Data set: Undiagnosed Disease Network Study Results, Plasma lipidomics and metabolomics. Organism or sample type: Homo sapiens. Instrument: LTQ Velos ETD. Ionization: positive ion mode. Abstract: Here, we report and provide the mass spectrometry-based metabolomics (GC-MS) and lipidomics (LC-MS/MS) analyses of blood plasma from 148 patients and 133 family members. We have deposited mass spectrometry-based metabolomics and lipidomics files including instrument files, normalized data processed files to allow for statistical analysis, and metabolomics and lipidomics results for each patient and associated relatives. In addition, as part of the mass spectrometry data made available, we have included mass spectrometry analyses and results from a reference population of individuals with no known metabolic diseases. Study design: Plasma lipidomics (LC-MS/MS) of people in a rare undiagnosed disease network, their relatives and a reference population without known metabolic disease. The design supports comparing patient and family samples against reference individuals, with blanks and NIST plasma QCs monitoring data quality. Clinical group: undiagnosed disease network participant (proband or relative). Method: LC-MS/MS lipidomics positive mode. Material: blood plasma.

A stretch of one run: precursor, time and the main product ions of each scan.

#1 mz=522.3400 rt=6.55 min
184.0731 100
185.0768 38
186.0774 28
458.4073 4

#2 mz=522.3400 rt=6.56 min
184.0455 100
185.0610 37
186.0409 24
485.3780 6
486.4099 4
503.3535 29
504.3023 85

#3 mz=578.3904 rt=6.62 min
520.3679 100
542.5137 4
559.5391 17
560.4078 33
561.3802 8

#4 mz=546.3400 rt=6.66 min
104.1067 42
105.1099 12
184.0731 100
185.0767 36
186.0774 22
528.3356 9
546.3459 18

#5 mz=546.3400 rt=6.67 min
184.0492 49
185.0508 16
186.0349 6
527.3570 95
528.3224 100

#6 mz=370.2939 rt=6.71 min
98.0415 10
123.0279 100
154.1103 35
199.0966 32
217.2489 10
339.2571 7
370.2980 93

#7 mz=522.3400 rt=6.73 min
184.0013 34
184.9940 14
185.9943 8
503.3116 30
504.2747 100

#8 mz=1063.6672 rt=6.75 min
104.1068 63
184.0732 100
483.2478 5
484.2513 7
502.3288 9
520.3392 49
526.3287 9
544.3392 48

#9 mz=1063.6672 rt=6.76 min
502.3018 14
520.2865 86
526.2797 15
534.3027 6
542.2598 6
543.3202 11
544.2938 100
558.2936 7
623.3638 25
647.3658 26

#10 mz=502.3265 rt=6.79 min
361.3088 8
443.2849 43
484.2915 16
502.3328 100

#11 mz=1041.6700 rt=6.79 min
104.1068 57
105.1100 10
184.0732 100
185.0767 19
186.0775 6
502.3287 7
503.3323 11
504.3352 6
520.3394 32
521.3427 51
522.3455 31

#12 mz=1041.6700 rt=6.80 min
502.2779 13
503.2797 14
504.2804 7
520.3129 75
521.2843 100
522.2402 44
534.3000 5
535.2872 7
623.3560 19
624.3781 31
625.3767 17

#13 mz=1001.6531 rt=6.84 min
104.1067 59
184.0731 100
464.3130 10
482.3234 61
502.3284 10
520.3389 60

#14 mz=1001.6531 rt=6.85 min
464.2508 13
482.2646 83
496.3319 4
502.2823 15
520.2739 100
534.3497 7
585.3489 24
623.3757 26

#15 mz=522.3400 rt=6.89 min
183.9980 23
184.9886 10
185.9841 6
502.2923 4
503.3170 10
504.2559 100

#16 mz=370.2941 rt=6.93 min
81.1010 10
98.0817 14
123.0168 100
154.1508 40
199.0711 29
217.0145 8
310.2759 10
311.2159 5
339.2537 8

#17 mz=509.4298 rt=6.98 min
146.9344 21
154.1051 26
184.0319 44
185.0137 8
356.2873 96
363.2799 8
385.2877 52
478.3552 25
490.3608 31
491.3294 100

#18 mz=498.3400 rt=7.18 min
184.0730 100
185.0766 41
186.0773 34

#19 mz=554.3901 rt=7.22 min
104.1073 51
149.9589 32
159.0803 27
184.0731 61
186.0172 26
191.8793 25
250.2752 29
251.9536 29
255.2303 100
423.7797 27
441.7780 31
491.9241 27

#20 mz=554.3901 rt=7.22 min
413.3398 4
495.2764 7
496.2455 100
519.3539 4
536.3621 9
537.3137 13

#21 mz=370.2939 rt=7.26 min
86.0648 10
98.0582 13
123.0212 100
132.0078 34
154.0997 47
199.0439 29
217.0916 13
243.2443 5
324.3310 21
339.2568 7
352.2776 32

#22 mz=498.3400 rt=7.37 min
104.1067 39
105.1099 12
184.0730 100
185.0766 37
186.0773 21
479.3320 5
480.3342 8
498.3448 21

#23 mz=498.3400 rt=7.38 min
104.1134 10
184.0324 40
185.0037 13
479.3652 100
480.2371 23

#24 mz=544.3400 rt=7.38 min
104.1066 14
146.9815 62
184.0730 33
339.2888 30
361.2709 4
485.2627 100
544.3365 42

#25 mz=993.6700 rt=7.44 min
104.1068 65
105.1100 12
184.0732 100
185.0767 20
186.0775 7
478.3288 8
479.3325 13
480.3351 8
496.3393 52
497.3425 76
498.3453 49

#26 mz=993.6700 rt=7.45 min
478.2552 13
479.2469 16
480.2604 10
496.2628 70
497.2607 100
498.2321 61
510.2777 5
511.3398 7
512.2719 4
599.3553 15
600.3541 30
601.3301 26

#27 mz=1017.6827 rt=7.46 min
104.1067 16
184.0731 100
478.3287 5
496.3391 26
522.3547 6

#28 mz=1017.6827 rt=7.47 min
478.2549 17
496.2449 89
504.2593 12
510.2750 9
522.2304 100
536.2236 6
625.3643 32
679.2388 7

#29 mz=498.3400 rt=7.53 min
104.1067 46
105.1099 17
184.0730 100
185.0766 41
186.0773 27
480.3349 12
498.3452 30

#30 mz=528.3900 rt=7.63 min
104.1066 44
184.0729 100
510.3831 12
528.3979 34

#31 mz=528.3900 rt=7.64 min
184.0338 38
510.3590 44
511.4100 100
528.3903 15

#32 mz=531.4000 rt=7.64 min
104.1067 50
105.1099 14
184.0731 100
185.0767 37
186.0774 23
513.3940 17
531.4041 81

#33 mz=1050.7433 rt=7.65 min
104.1068 58
184.0732 100
504.3451 9
511.3891 9
522.3552 54
523.3589 14
529.3994 55
530.4017 13

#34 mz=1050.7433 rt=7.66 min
504.2721 17
511.3232 17
522.2740 100
528.4622 5
529.3135 99
536.2556 7
543.3392 7
625.3514 28
632.4127 27

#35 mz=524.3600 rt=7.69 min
184.0215 34
185.0318 12
186.0284 7
504.3227 4
505.3601 25
506.3158 100

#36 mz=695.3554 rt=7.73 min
184.0990 15
291.2600 5
311.2726 6
329.2954 8
439.2728 22
451.2415 8
468.3011 8
478.4406 17
555.4340 17
605.5334 8
610.8900 11
630.2875 9
636.4864 9
637.5465 100
638.2544 7
646.4100 5
677.5468 25
678.5441 17

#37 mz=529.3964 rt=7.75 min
104.1067 37
105.1099 8
184.0730 100
185.0766 21
512.3907 10

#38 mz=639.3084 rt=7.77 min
393.0848 4
394.0893 7
395.0908 7
526.1823 13
527.1856 29
582.2459 20
583.2482 100
639.3123 16

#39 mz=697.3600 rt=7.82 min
637.2429 100
638.3300 26
659.2410 4
679.5625 4

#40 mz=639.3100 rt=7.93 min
393.0859 4
394.0890 8
395.0914 6
526.1823 13
527.1853 27
582.2455 22
583.2482 100
639.3113 15

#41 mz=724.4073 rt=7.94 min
184.1400 14
397.4387 6
424.1564 6
452.9737 10
473.4553 11
520.4944 5
541.4266 13
570.3400 6
577.4130 6
609.4146 6
621.2651 12
622.2781 6
626.6215 11
637.2523 100
639.3982 16
648.5176 12
663.3412 12
664.2553 20
665.5803 16
666.5704 13
667.4327 7
675.4481 32
689.3773 16
692.3925 23
699.8204 7
705.4255 9
706.5093 29
707.4360 19

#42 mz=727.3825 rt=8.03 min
369.1820 31
525.1555 4
557.2067 17
613.2682 71
669.3310 100
727.3885 6

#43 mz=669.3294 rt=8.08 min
181.0259 16
245.0935 7
283.1089 11
313.1197 29
369.1822 95
557.2054 53
613.2683 100
669.3311 49

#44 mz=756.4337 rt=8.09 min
313.1195 9
369.1822 43
557.2056 23
613.2685 86
669.3311 100

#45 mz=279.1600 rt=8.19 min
95.0364 11
109.0960 8
123.0465 8
137.0430 12
148.9854 30
151.0487 6
165.0689 7
179.0896 5
181.0503 5
195.0917 7
204.9969 100
209.0784 10
223.1053 6
243.1526 19
261.1767 38

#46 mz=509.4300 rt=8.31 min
103.9988 16
105.0012 10
154.1059 25
183.9960 8
356.1664 100
357.3666 5
427.1700 7
448.2015 5
466.2581 8
478.3573 31
479.3783 5
491.2515 7
492.2575 23

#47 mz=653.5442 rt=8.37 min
139.9302 15
148.0693 17
164.9198 27
165.9687 18
178.9844 19
184.0731 100
185.0765 39
186.0775 33
270.8152 14
278.8229 17
300.2505 17
309.9866 15
373.1940 32
375.1785 26
388.0294 17
603.4615 21
628.2001 18
635.4002 23

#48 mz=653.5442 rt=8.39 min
185.1242 12
303.2061 10
317.2532 10
355.2364 9
371.1237 10
373.2178 42
375.2773 17
437.2816 10
493.5355 21
496.4267 10
511.4452 22
513.3301 9
533.3514 19
551.2928 10
553.3480 9
564.5308 11
568.5129 29
569.2121 23
571.4263 18
593.2550 24
594.3983 20
595.4354 36
596.2823 13
597.1428 17
621.2464 18
635.4377 100
636.3962 65
645.0353 22

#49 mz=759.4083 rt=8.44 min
164.9208 6
184.0733 6
241.0630 10
245.0931 19
301.1554 4
401.2082 100
701.3561 13

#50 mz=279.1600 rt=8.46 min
81.1114 6
95.0337 6
109.1479 5
123.1310 5
137.0454 9
148.9416 27
151.1312 6
165.1131 5
179.0937 5
194.9678 6
205.0028 100
209.1320 9
223.2290 5
243.2024 14
261.1590 28

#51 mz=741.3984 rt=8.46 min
128.9532 6
164.9202 13
170.0555 7
184.0738 5
219.1738 30
220.1777 14
301.2125 5
303.1657 11
313.1204 5
369.1823 30
521.3302 10
522.3340 22
523.3407 7
571.2158 12
599.2503 11
627.2834 64
655.3173 7
656.4223 14
683.3458 100
